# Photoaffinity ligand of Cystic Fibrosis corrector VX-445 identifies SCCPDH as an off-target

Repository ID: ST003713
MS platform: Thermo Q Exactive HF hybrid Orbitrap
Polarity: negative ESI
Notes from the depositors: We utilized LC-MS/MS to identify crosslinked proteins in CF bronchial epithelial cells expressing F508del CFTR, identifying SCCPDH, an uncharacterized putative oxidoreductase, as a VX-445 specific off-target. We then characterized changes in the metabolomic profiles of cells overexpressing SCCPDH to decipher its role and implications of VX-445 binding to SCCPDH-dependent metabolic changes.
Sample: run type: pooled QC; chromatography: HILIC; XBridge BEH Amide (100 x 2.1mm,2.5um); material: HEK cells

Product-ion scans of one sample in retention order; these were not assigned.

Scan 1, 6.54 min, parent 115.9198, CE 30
75.0658:11 89.0146:29 99.9257:100 115.9199:25

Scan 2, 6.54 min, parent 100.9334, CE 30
83.9309:2 100.9333:100

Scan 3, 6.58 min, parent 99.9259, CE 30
50.2267:1 64.8639:1 64.9245:1 84.9647:2 92.1690:1 93.8111:2 99.9259:100

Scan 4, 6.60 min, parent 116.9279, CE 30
99.9258:26 116.9278:100

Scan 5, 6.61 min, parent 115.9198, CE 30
73.9706:17 89.0143:37 99.9258:100 108.8905:16 111.1273:14 115.9200:39

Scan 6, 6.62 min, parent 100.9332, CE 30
76.0847:1 83.9310:1 86.9724:1 100.9333:100

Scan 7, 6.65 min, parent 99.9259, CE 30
57.3106:1 57.5287:2 64.9987:1 70.9833:1 78.8279:2 99.9259:100

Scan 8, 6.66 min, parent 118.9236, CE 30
52.0249:3 52.7372:3 53.3792:3 55.6102:3 73.7515:3 76.4253:3 80.3249:3 89.6234:3 92.2506:3 118.9237:100

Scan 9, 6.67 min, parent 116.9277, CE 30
99.9256:24 116.9276:100

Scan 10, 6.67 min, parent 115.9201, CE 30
89.0149:31 99.9259:100 115.9202:37

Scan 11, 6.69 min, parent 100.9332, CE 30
80.2941:1 100.9331:100

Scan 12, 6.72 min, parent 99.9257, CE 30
53.4107:2 58.0276:2 59.5573:2 89.6200:2 99.9256:100
